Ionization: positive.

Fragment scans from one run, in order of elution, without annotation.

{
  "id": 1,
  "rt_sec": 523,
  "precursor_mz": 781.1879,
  "mz_values": [781.188, 355.070, 357.067, 356.071, 371.102, 299.064, 281.049, 223.064, 341.017, 359.027, 285.009, 358.067, 301.057, 361.025, 283.048, 287.010, 300.066, 360.026, 224.064, 431.086, 282.047, 374.104, 267.996, 373.098, 343.014, 342.014, 429.093, 225.049, 430.095, 267.001, 372.104, 417.030, 73.047, 184.075, 227.039, 268.992],
  "intensity_values": [100, 11, 10, 7, 5, 4, 3, 3, 3, 3, 3, 3, 2, 2, 2, 2, 2, 2, 2, 2, 2, 2, 2, 2, 2, 2, 1, 1, 1, 1, 1, 1, 1, 1, 1, 1]
}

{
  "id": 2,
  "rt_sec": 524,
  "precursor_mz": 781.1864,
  "mz_values": [781.186, 355.070, 357.068, 373.098, 356.074, 223.065, 281.051, 301.060, 299.061, 267.001, 283.050, 371.102, 300.065, 359.026, 431.088, 285.007, 282.052, 73.047, 286.011, 446.121, 341.018, 361.026, 298.085, 343.020, 447.123, 207.038, 225.049, 779.541, 149.045, 417.032, 360.027, 224.066, 430.091, 287.008, 358.065, 221.084],
  "intensity_values": [100, 8, 7, 5, 5, 4, 3, 3, 3, 3, 3, 3, 3, 2, 2, 2, 2, 2, 2, 2, 2, 2, 2, 2, 1, 1, 1, 1, 1, 1, 1, 1, 1, 1, 1, 1]
}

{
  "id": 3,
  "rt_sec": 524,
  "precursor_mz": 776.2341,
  "mz_values": [355.070, 371.101, 299.061, 356.070, 281.053, 359.028, 341.018, 774.528, 223.064, 774.194, 357.070, 429.092, 225.046, 285.011, 297.085, 300.060, 430.092, 266.998, 445.119, 282.051, 224.064, 373.093, 268.995, 372.102, 147.066, 283.048, 360.032, 446.125, 117.090, 73.046, 221.082, 267.999, 415.038, 431.084, 342.017, 175.148],
  "intensity_values": [100, 34, 30, 30, 30, 29, 29, 27, 27, 19, 18, 17, 12, 12, 12, 11, 11, 10, 10, 10, 9, 8, 7, 7, 7, 6, 6, 6, 6, 6, 6, 5, 5, 5, 5, 5]
}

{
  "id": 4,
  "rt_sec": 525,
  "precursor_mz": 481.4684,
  "mz_values": [282.279, 226.216, 283.284, 227.223, 310.308, 243.241, 281.295, 225.232, 479.444, 215.213, 219.136],
  "intensity_values": [100, 93, 20, 19, 18, 17, 15, 12, 8, 7, 6]
}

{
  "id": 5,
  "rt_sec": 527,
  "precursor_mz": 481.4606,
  "mz_values": [226.217, 282.282, 310.315, 215.213, 198.184, 479.267, 225.229, 311.312],
  "intensity_values": [100, 83, 42, 21, 19, 19, 18, 16]
}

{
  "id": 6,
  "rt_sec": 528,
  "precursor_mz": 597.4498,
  "mz_values": [597.449, 317.209, 115.089, 318.213, 595.383, 558.008, 595.333, 536.540, 355.294, 266.285, 311.310, 240.227, 497.368],
  "intensity_values": [100, 53, 14, 11, 9, 7, 7, 6, 6, 6, 5, 5, 5]
}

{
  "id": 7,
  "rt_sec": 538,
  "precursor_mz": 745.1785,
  "mz_values": [745.172, 123.115, 186.125, 496.324, 117.090, 175.134, 132.104, 466.293, 301.064, 743.574],
  "intensity_values": [100, 7, 7, 7, 6, 6, 6, 6, 5, 5]
}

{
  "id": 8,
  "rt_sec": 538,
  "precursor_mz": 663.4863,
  "mz_values": [663.491, 576.459, 551.332, 495.266, 421.268, 645.490, 422.267, 577.455, 128.031, 661.543, 607.385, 463.357, 334.237, 439.203, 496.274, 608.394, 627.434, 312.299, 403.262, 168.103, 661.437, 464.361, 311.295, 660.584],
  "intensity_values": [100, 11, 8, 7, 7, 6, 6, 5, 4, 4, 4, 3, 3, 3, 3, 3, 3, 2, 2, 2, 2, 2, 2, 2]
}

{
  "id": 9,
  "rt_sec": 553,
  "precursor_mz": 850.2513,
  "mz_values": [355.070, 371.102, 356.070, 429.089, 357.069, 281.051, 223.064, 299.061, 341.019, 359.028, 266.998, 285.010, 430.090, 372.103, 297.084, 342.017, 445.121, 431.091, 221.084, 447.113, 360.032, 224.066, 681.539, 361.027, 300.061, 446.121, 239.092, 149.045, 415.041, 282.052, 287.007, 343.015, 225.046, 283.047, 301.056, 286.009],
  "intensity_values": [100, 41, 38, 32, 27, 24, 22, 22, 21, 18, 15, 14, 14, 13, 12, 8, 8, 7, 7, 7, 6, 6, 6, 5, 5, 5, 5, 5, 5, 5, 4, 4, 4, 4, 4, 4]
}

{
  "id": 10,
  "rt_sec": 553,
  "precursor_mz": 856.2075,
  "mz_values": [856.208, 356.073, 355.069, 357.067, 301.059, 431.086, 371.100, 225.064, 360.030, 223.062, 361.026, 299.066, 372.101, 374.103, 429.091, 224.066, 359.028, 149.045, 343.021, 282.051, 358.065, 137.107, 341.019, 285.012, 373.095, 430.090, 281.053, 267.002, 432.096, 283.048, 359.066, 203.173, 300.068, 417.268],
  "intensity_values": [100, 23, 21, 19, 10, 8, 8, 8, 7, 7, 7, 6, 6, 6, 6, 6, 6, 5, 5, 5, 4, 4, 4, 4, 4, 4, 4, 4, 4, 3, 3, 3, 3, 3]
}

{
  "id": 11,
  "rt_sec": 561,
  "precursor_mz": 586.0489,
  "mz_values": [558.017, 586.050, 559.021, 393.970, 455.987, 475.993, 413.974, 305.244, 199.200, 494.008, 566.509, 327.237, 477.994],
  "intensity_values": [100, 39, 19, 14, 13, 13, 9, 7, 7, 6, 6, 5, 4]
}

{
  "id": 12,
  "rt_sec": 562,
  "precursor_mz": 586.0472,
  "mz_values": [558.015, 586.047, 475.996, 559.021, 455.990, 393.978, 560.024, 302.211, 331.953, 413.974, 566.490, 127.991, 251.129, 584.498, 123.994, 248.984, 289.945],
  "intensity_values": [100, 33, 19, 11, 8, 5, 5, 4, 4, 4, 4, 4, 4, 4, 3, 3, 3]
}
